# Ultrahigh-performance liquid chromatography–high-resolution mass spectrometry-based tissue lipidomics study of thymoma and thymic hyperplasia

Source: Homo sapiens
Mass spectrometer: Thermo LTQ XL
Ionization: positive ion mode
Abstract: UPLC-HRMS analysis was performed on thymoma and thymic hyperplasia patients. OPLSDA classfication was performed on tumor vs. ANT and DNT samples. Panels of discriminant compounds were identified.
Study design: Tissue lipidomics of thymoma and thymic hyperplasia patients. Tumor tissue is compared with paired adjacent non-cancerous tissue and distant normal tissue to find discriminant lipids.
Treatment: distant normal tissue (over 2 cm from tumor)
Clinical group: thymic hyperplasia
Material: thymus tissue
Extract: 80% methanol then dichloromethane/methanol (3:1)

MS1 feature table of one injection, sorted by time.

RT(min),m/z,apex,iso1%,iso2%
10.54,384.365,4.9e3,-,-
10.54,429.446,4.0e3,-,-
10.56,666.592,6.2e3,-,-
10.56,429.452,4.6e3,-,-
10.57,780.589,3.8e3,-,-
10.57,686.200,3.2e3,-,-
10.61,966.273,2.9e3,-,-
10.63,754.575,1.4e4,50,-
10.63,384.337,1.4e4,28,-
10.63,429.378,6.6e3,-,-
10.63,384.372,4.5e3,-,-
10.63,428.391,4.1e3,-,-
10.63,844.527,4.0e3,-,-
10.63,339.338,2.8e3,-,-
10.64,429.396,1.2e4,-,-
10.64,198.295,8.6e3,-,-
10.64,728.593,5.9e3,-,-
10.64,338.329,5.8e3,-,-
10.64,751.543,3.1e3,-,-
10.66,932.502,3.5e3,-,-
10.66,676.678,3.1e3,-,-
10.66,425.373,3.0e3,-,-
10.68,429.422,8.9e3,-,-
10.68,548.537,4.1e3,52,-
10.68,384.368,4.0e3,-,-
10.69,768.689,6.2e3,-,-
10.71,611.608,1.3e4,43,-
10.71,429.463,5.0e3,-,-
10.71,429.367,4.2e3,-,-
10.71,812.509,3.4e3,-,-
10.71,949.890,3.1e3,-,-
10.71,160.181,2.8e3,-,-
10.73,750.540,8.2e3,-,-
10.73,966.289,2.9e3,-,-
10.73,117.146,2.7e3,-,-
10.73,588.532,2.6e3,-,-
10.75,572.441,4.8e3,-,-
10.75,728.535,4.5e3,-,-
10.75,229.200,3.3e3,-,-
10.75,198.124,2.8e3,-,-
10.76,761.643,1.0e4,-,-
10.76,766.574,3.9e3,44,-
10.78,758.605,3.6e3,-,-
10.78,384.313,2.7e3,-,-
10.80,428.385,3.5e3,-,-
10.80,166.086,3.4e3,-,-
10.80,430.397,3.2e3,-,-
10.80,339.332,2.9e3,-,-
10.82,764.606,2.3e4,19,-
10.82,763.625,4.8e3,-,-
10.82,762.577,3.2e3,-,-
10.82,161.107,2.8e3,-,-
10.83,200.163,8.0e3,-,-
10.83,800.654,3.9e3,-,-
10.83,838.645,3.3e3,-,-
10.83,762.569,2.7e3,-,-
10.85,796.584,3.4e4,46,12
10.85,273.494,3.9e3,-,-
10.85,232.049,3.6e3,-,-
10.85,762.637,3.5e3,-,-
10.85,966.272,3.4e3,-,-
10.85,618.416,3.0e3,-,-
10.85,156.138,3.0e3,-,-
10.85,455.420,2.8e3,-,-
10.87,338.333,6.9e3,-,-
10.87,200.166,6.7e3,-,-
10.87,385.340,4.8e3,-,-
10.87,864.645,2.6e3,-,-
10.88,429.423,8.4e3,-,-
10.88,788.661,5.4e3,-,-
10.88,789.588,3.9e3,-,-
10.90,299.306,3.0e3,-,-
10.90,429.367,2.7e3,-,-
10.92,812.671,3.7e4,25,-
10.92,384.336,1.3e4,-,-
10.92,788.651,8.8e3,54,-
10.92,444.398,2.9e3,-,-
10.93,788.583,8.6e3,-,-
10.93,200.168,6.1e3,-,-
10.93,429.455,5.3e3,-,-
10.93,662.571,3.4e3,-,-
10.93,413.785,3.2e3,-,-
10.95,626.534,3.8e3,-,-
10.97,592.565,2.0e4,52,-
10.97,789.647,4.5e3,-,-
10.97,384.372,4.1e3,-,-
10.97,792.626,2.7e3,-,-
10.99,637.622,3.5e3,-,-
10.99,631.473,2.7e3,-,-
11.00,429.446,5.2e3,-,-
11.00,256.175,3.7e3,-,-
11.00,100.075,3.4e3,-,-
11.00,615.500,3.3e3,-,-
11.02,384.328,5.8e3,-,-
11.02,275.213,4.7e3,-,-
11.02,788.568,4.1e3,-,-
11.04,654.565,4.6e3,54,-
11.04,429.456,4.5e3,-,-
11.04,813.620,3.0e3,-,-
11.05,788.596,7.4e3,-,-
